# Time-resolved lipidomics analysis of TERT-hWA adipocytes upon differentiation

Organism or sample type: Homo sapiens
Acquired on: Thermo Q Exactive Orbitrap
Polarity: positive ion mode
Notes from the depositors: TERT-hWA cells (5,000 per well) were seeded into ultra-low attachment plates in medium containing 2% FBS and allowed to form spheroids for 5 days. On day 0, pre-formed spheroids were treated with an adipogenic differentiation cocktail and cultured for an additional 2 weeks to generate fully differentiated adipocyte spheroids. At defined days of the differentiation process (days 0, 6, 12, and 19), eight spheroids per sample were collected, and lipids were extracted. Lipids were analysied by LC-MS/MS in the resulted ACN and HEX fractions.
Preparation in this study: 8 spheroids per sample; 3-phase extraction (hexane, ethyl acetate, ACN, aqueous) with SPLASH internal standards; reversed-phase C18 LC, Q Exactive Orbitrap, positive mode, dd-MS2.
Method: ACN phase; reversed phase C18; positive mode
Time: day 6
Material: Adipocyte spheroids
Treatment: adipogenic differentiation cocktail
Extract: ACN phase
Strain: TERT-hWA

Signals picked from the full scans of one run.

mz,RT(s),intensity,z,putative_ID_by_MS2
628.1953,322,7.0e5,1,
615.4559,322,5.4e5,2,
656.2267,322,1.7e5,1,
593.4426,325,5.3e5,2,
568.4789,325,1.6e5,-,
284.2950,328,7.1e5,1,
571.4296,328,5.0e5,2,
634.4471,328,4.7e5,-,
571.3793,328,2.5e5,-,
472.3791,328,2.1e5,1,
524.4527,330,1.7e5,-,
549.4166,333,4.1e5,2,
803.5439,336,6.6e5,1,
454.2934,336,4.4e5,1,
527.4035,336,3.3e5,2,
413.2667,339,1.0e7,1,
429.2408,339,2.3e6,1,
422.3270,339,4.3e5,1,
480.4265,339,1.6e5,-,
436.3427,341,1.9e7,1,
391.2847,341,1.8e7,1,
492.4054,341,5.0e5,1,
505.3901,341,2.4e5,-,
450.3582,341,2.3e5,1,
560.4236,344,2.5e5,-,
591.4013,344,1.9e5,-,
483.3778,344,1.8e5,2,
416.3739,349,8.2e6,1,
371.3160,349,7.6e6,1,Di(2-ethylhexyl) adipate; C22H42O4 [M+H]+
393.2981,349,5.6e6,1,
388.3427,349,3.5e6,1,
409.2721,349,7.9e5,1,
783.5753,349,4.5e5,1,
562.3665,349,3.2e5,-,
402.3581,349,2.5e5,1,
590.3978,352,4.9e5,-,
545.3399,355,3.4e5,1,
482.2882,363,2.5e5,-,
538.1457,363,2.0e5,1,
478.1786,366,2.5e5,1,
476.3296,368,2.4e6,1,
504.3608,371,3.5e6,1,
459.3029,371,7.6e5,1,
481.2849,374,7.9e5,-,
702.2146,374,5.7e5,1,
497.2589,374,2.2e5,1,
962.6357,376,1.6e5,1,
983.5660,379,2.4e5,1,
419.3161,382,1.5e6,1,
464.3742,382,1.4e6,1,
368.4255,382,4.3e5,1,
442.3016,382,3.6e5,1,
441.2981,390,1.3e6,-,
457.2721,395,3.1e5,1,
548.3873,398,1.3e6,1,
503.3292,398,8.7e5,-,
520.3558,398,5.8e5,1,
442.3320,398,1.7e5,1,
312.3264,409,2.7e5,1,
338.3421,417,7.4e5,1,C22H44NO+
455.3138,417,5.3e5,1,
478.3900,419,5.9e5,1,
433.3320,419,5.5e5,1,
488.3954,422,2.6e5,1,
493.3508,422,1.9e5,1,
436.8709,422,1.8e5,-,
516.4269,424,2.2e5,1,
575.3741,424,1.7e5,-,
612.1644,430,2.3e5,1,
552.1977,432,9.3e5,1,
776.2333,432,3.7e5,-,
777.2341,432,3.0e5,1,
368.8831,435,2.2e5,-,
647.4233,435,1.6e5,-,
702.5082,443,3.0e5,1,PC 30:2; C38H72NO8P [M+H]+
492.4056,446,4.3e6,1,
485.3037,446,1.1e6,1,
447.3475,448,4.8e6,1,
469.3297,448,4.4e6,1,
915.6699,448,1.8e5,1,
358.2508,462,2.2e5,-,
576.4058,464,3.7e5,1,
470.4213,467,3.3e5,1,
778.5394,467,2.2e5,1,PC 36:6; C44H76NO8P [M+H]+
425.3634,472,4.0e5,-,
461.3634,475,5.9e5,-,
483.3455,475,5.8e5,1,
506.4215,475,5.0e5,1,C31H56NO4+
902.5769,480,2.3e5,1,PI 38:5; C47H81O13P [M+NH4]+
876.5612,483,1.7e5,1,
850.2526,491,2.7e5,1,
516.4271,494,4.3e5,1,C29H54O6 [M+NH4]+
521.3824,494,3.7e5,1,C29H54O6 [M+Na]+
544.4583,494,2.4e5,1,
686.1833,496,1.7e5,1,
255.0590,499,2.0e5,-,
626.2165,501,1.3e6,1,
462.3622,501,2.7e5,1,
467.3174,501,2.1e5,1,
490.3933,501,1.8e5,1,
675.5445,507,3.9e5,1,SM 32:1;O2; C37H75N2O6P [M+H]+
847.6044,509,3.4e5,1,
678.5078,512,4.3e5,1,PC 28:0; C36H72NO8P [M+H]+
553.3906,512,3.5e5,1,
531.4086,512,2.4e5,1,
730.5391,515,8.1e6,1,C40H77NO8P+
704.5234,515,2.5e6,1,C38H75NO8P+
701.5602,515,4.7e5,1,C39H78N2O6P+
754.5390,515,2.1e5,1,
726.5055,515,1.6e5,-,
752.5208,518,4.4e5,1,C40H76NO8P [M+Na]+
688.4924,523,2.9e5,1,
759.5884,526,4.1e6,1,
570.5480,526,1.0e6,1,
764.5439,526,8.4e5,1,
742.5622,526,5.8e5,1,
786.5258,526,4.1e5,1,
755.5587,526,3.6e5,-,
758.5852,526,2.5e5,-,
854.5133,526,1.7e5,1,
1194.8200,531,2.2e5,1,
756.5553,539,7.3e5,1,PC 34:3; C42H78NO8P [M+H]+
806.5706,542,5.5e5,1,PC 38:6; C46H80NO8P [M+H]+
780.5549,544,8.3e5,1,C44H78NO8P [M+H]+
689.5601,550,2.7e5,1,
924.2715,552,1.8e5,1,
904.5922,555,6.0e5,1,
718.5392,555,4.1e5,1,
909.5475,555,1.7e5,1,
744.5548,566,3.3e5,-,C41H78NO8P [M+H]+
752.4898,569,1.1e6,1,
353.2479,569,3.4e5,1,
547.4002,569,3.3e5,1,
544.4582,569,3.1e5,1,C31H58O6 [M+NH4]+
443.2799,569,2.8e5,1,
549.4137,569,2.6e5,1,C31H58O6 [M+Na]+
832.5863,569,2.0e5,1,PC 40:7; C48H82NO8P [M+H]+
383.2220,569,1.6e5,-,
569.3822,571,2.8e5,1,
700.2354,574,6.3e5,1,
536.1663,582,1.7e6,1,
764.5237,585,1.8e5,1,
738.6473,593,1.7e7,1,
758.5697,593,9.4e6,1,C42H81NO8P+
703.5756,593,4.7e6,1,
808.5854,593,2.1e6,1,
760.6289,593,2.0e6,1,
780.5517,593,9.3e5,1,C42H80NO8P [M+Na]+
737.6412,593,7.4e5,-,
725.5576,593,5.3e5,1,
722.5129,593,3.2e5,1,C41H73NO7P+
828.6163,593,3.0e5,1,
834.6010,593,2.8e5,1,PC 40:6; C48H84NO8P [M+H]+
739.5972,593,2.3e5,1,
848.5393,593,2.1e5,1,
830.5674,593,2.1e5,1,
732.5545,595,2.2e7,1,
706.5389,595,3.7e6,1,C38H76NO8P [M+H]+
782.5696,595,2.7e6,1,
754.5359,595,2.0e6,1,
822.5234,595,4.2e5,1,
728.5213,595,3.1e5,1,
804.5514,595,2.5e5,1,
716.5234,601,5.4e5,1,C39H75NO8P+
690.5077,603,1.1e6,1,
740.5230,603,4.5e5,1,C41H74NO8P [M+H]+
766.5389,603,4.4e5,1,C43H77NO8P+
906.6075,606,1.9e5,1,
784.5847,609,1.8e6,1,
748.5281,620,1.6e5,1,
509.5046,623,5.0e5,1,C32H65N2O2+
531.4866,623,2.3e5,1,
554.5622,623,2.3e5,1,
705.5920,628,3.2e5,1,
753.6138,631,1.3e8,1,
775.5946,631,1.5e7,1,
752.6079,631,8.3e6,-,
843.5825,631,2.9e6,1,
776.0965,631,1.2e6,1,
774.5881,631,9.7e5,-,
764.6032,631,9.0e5,2,
791.5670,631,7.8e5,1,
911.5702,631,5.6e5,1,
860.5708,631,2.1e5,1,
775.0941,631,1.7e5,-,
1151.8962,631,1.7e5,2,
810.0885,631,1.7e5,-,
1047.5480,631,1.7e5,1,
736.6070,631,1.6e5,1,
746.5702,633,1.2e6,1,C41H80NO8P [M+H]+
753.5432,633,9.7e5,-,
490.4259,633,8.0e5,1,C31H56NO3+
772.5844,633,7.0e5,1,C43H82NO8P [M+H]+
518.4575,633,3.6e5,1,
833.5520,633,3.2e5,1,
751.6004,633,2.8e5,-,
979.5581,633,2.3e5,1,
842.5774,633,2.2e5,-,
716.5593,639,2.7e5,1,
717.5908,639,2.0e5,-,
711.5669,641,1.8e6,1,
720.5541,641,4.6e5,1,PC 31:0; C39H78NO8P [M+H]+
724.5288,644,1.5e6,1,C41H75NO7P+
790.5592,644,4.9e5,-,
746.5103,644,1.8e5,1,
452.3227,647,4.3e5,-,
794.6064,647,1.9e5,1,
674.5123,647,1.8e5,1,
663.4543,650,3.2e7,1,Tris(2;4-di-tert-butylphenyl)phosphate; C42H63O4P [M+H]+
708.5118,650,3.2e7,1,
680.4808,650,3.2e7,1,
685.4358,650,1.5e7,1,
764.5739,650,6.0e6,1,
701.4101,650,3.3e6,1,
750.5608,650,2.5e6,1,
736.5434,650,1.6e6,1,
694.4961,650,1.3e6,1,
726.4626,650,1.2e6,1,
723.5091,650,1.2e6,-,
722.5304,650,4.3e5,-,
778.5899,650,4.0e5,1,
784.5294,650,2.6e5,1,
796.5643,650,2.1e5,1,
792.6057,650,1.6e5,-,
1075.7132,652,2.4e5,1,
610.1849,655,7.8e6,1,
768.5896,658,1.6e5,1,
718.5738,663,1.6e5,1,
786.6018,674,7.8e6,1,C44H85NO8P+
731.4689,674,2.4e5,1,
550.2188,674,1.9e5,1,
808.5839,677,6.6e5,1,
537.3959,677,3.5e5,1,
750.5447,677,2.3e5,-,
532.4407,677,2.1e5,-,
560.5025,679,3.3e5,1,
538.5206,679,3.0e5,1,Cer 34:1;O2; C34H67NO3 [M+H]+
760.5864,682,1.5e7,1,C42H82NO8P [M+H]+
782.5683,682,1.2e6,1,C42H82NNaO8P+
744.5558,682,6.2e5,1,
850.5556,682,2.4e5,1,
810.6019,685,6.9e5,1,C46H84NO8P [M+H]+
734.5710,687,4.3e6,1,
718.5400,687,8.4e5,1,
731.6077,687,2.1e5,1,SM 36:1;O2; C41H83N2O6P [M+H]+
768.5553,690,7.8e5,1,
756.5531,690,3.4e5,1,
752.5608,703,1.9e5,-,
537.5366,714,1.3e7,1,
559.5184,714,7.2e6,1,
582.5944,714,5.2e6,1,
638.6571,714,7.5e5,1,
575.4924,714,6.1e5,1,
624.6415,714,2.6e5,1,
610.6258,714,1.8e5,-,
568.5789,714,1.7e5,1,
1096.0477,714,1.6e5,1,
684.2042,722,1.2e7,1,
774.6018,730,3.1e5,-,
752.5601,733,7.4e5,1,C43H79NO7P+
702.5441,733,3.3e5,1,
744.5912,733,2.3e5,1,
679.4322,735,1.9e5,-,
744.1713,741,3.8e5,1,
746.6067,751,2.9e5,1,
624.2374,754,3.9e6,1,
814.6335,759,2.5e5,1,PC 38:2; C46H88NO8P [M+H]+
746.5705,776,4.0e5,1,
811.6700,776,1.9e5,1,
788.6175,778,1.3e6,1,PC 36:1; C44H86NO8P [M+H]+
548.5048,789,1.6e7,1,C35H66NO3+
569.4340,789,6.0e6,1,
576.5359,789,4.9e6,1,
553.4600,789,2.1e6,1,
475.4154,789,5.0e5,1,
562.5206,789,2.5e5,1,
531.4782,789,2.2e5,1,
762.6008,789,1.9e5,-,
758.2227,795,7.2e6,1,
565.5677,811,6.4e6,1,C36H73N2O2+
587.5494,811,3.8e6,1,
610.6255,811,2.1e6,1,
666.6881,811,3.3e5,1,
603.5233,811,3.0e5,1,
643.5280,811,2.3e5,1,
638.5728,811,1.8e5,1,
818.1898,816,2.1e5,1,
617.5126,816,1.8e5,1,
698.2560,829,6.9e6,1,
726.2873,829,1.9e5,1,
813.6857,851,4.0e5,1,SM 42:2;O2; C47H93N2O6P [M+H]+
832.2419,864,2.1e6,1,
647.4598,867,3.8e6,1,
429.2410,869,6.3e5,1,
787.6699,880,1.8e5,1,
772.2749,898,2.9e6,1,
593.5990,904,1.2e6,1,
615.5808,904,6.9e5,1,
638.6570,904,3.6e5,1,
906.2606,922,5.1e5,1,
846.2939,960,5.4e5,1,
815.7016,965,2.1e5,1,
980.2806,979,1.8e5,1,
556.8609,1123,4.4e5,-,
317.1154,1128,2.1e5,-,
351.0998,1162,2.9e5,-,
634.8771,1173,4.2e5,-,
705.5835,1178,1.8e5,1,
692.8359,1192,2.6e5,-,
498.9022,1200,9.0e5,1,
760.8233,1216,2.0e5,-,
566.8897,1237,6.1e5,-,
900.8031,1237,1.9e5,1,
905.7578,1237,1.9e5,1,
770.8520,1239,2.0e5,-,
874.7870,1245,2.8e5,1,
879.7424,1245,2.5e5,1,
624.8484,1258,3.4e5,-,
702.8646,1258,3.1e5,-,
430.9145,1274,1.4e6,-,
902.8182,1290,3.2e5,1,TG 54:3; C57H104O6 [M+NH4]+
907.7739,1290,2.8e5,1,
876.8023,1300,2.9e5,1,TG 52:2; C55H102O6 [M+NH4]+
881.7578,1300,2.5e5,1,
515.8926,1439,1.8e5,-,
490.8701,1486,2.0e5,-,
422.3269,1608,1.7e5,-,
328.0119,1619,3.1e5,-,
475.4155,1619,1.6e5,-,
459.3030,1622,2.0e5,-,
392.2881,1624,2.4e6,-,
549.5082,1624,1.5e6,1,
308.2799,1624,3.7e5,-,
297.2426,1624,3.4e5,-,
272.1860,1624,2.6e5,-,
562.3666,1624,1.8e5,1,
371.3161,1627,7.8e5,-,C22H43O4+
277.1287,1630,5.7e5,-,C12H21O7+
399.2298,1630,3.2e5,-,
548.5048,1635,3.5e6,-,C35H66NO3+
265.2166,1635,2.0e5,-,
370.1290,1635,1.7e5,-,
327.0784,1637,1.2e6,-,
419.3162,1637,5.9e5,-,C26H43O4+
253.1802,1637,1.7e5,-,
391.2848,1640,8.8e6,-,
354.2856,1640,3.6e5,-,
255.1595,1640,3.0e5,-,
764.5752,1640,2.3e5,1,
314.2693,1640,2.0e5,-,
319.2247,1640,1.7e5,-,
291.2533,1643,2.2e5,-,
280.1628,1645,1.3e6,-,
369.1255,1651,6.8e5,-,C21H22O4P+
313.1929,1653,5.6e5,-,
259.1908,1656,5.5e5,-,
251.0471,1656,4.4e5,-,
393.2897,1656,2.1e5,-,
275.2585,1661,2.7e5,-,
262.9130,1661,2.2e5,-,
329.1575,1664,1.7e5,-,
478.3901,1667,2.9e5,-,
372.3197,1667,2.0e5,-,
314.1471,1669,7.4e5,1,
492.4056,1669,5.3e5,-,C30H54NO4+
267.1958,1669,3.2e5,-,
327.0085,1672,2.9e6,-,
304.2486,1672,7.5e5,-,
378.2492,1672,3.7e5,1,
492.4420,1675,1.8e5,1,
315.2534,1675,1.7e5,-,
288.9556,1677,4.7e5,-,
420.3197,1677,1.7e5,-,
287.2220,1680,4.4e5,-,
273.1850,1680,3.4e5,-,
403.2332,1682,1.8e5,-,
279.1595,1690,7.2e6,-,C16H23O4+
329.0054,1690,2.7e6,-,
331.0025,1690,8.8e5,-,
267.1724,1690,3.9e5,-,
493.4091,1690,1.8e5,-,
313.1438,1693,3.2e6,-,C19H20O4 [M+H]+
286.9586,1693,1.5e6,-,
424.3640,1693,3.8e5,-,
328.0818,1698,2.6e5,-,
331.2028,1709,2.6e5,-,
363.2532,1712,2.0e5,-,
272.1496,1714,1.6e5,-,
271.1461,1717,4.1e5,-,
284.9615,1720,1.4e6,1,C6H12Cl3O4P [M+H]+
251.1857,1720,6.7e5,-,C12H27O5+
545.3401,1720,3.8e5,-,
283.2635,1722,5.0e5,-,C18H35O2+
252.9976,1722,1.6e5,-,
512.4167,1733,3.0e5,1,C26H58NO8+
584.4742,1735,1.7e5,1,
570.4587,1738,3.2e5,-,C29H64NO9+
330.9003,1741,1.9e5,-,
330.0089,1746,2.9e5,-,
363.1720,1754,1.9e5,-,
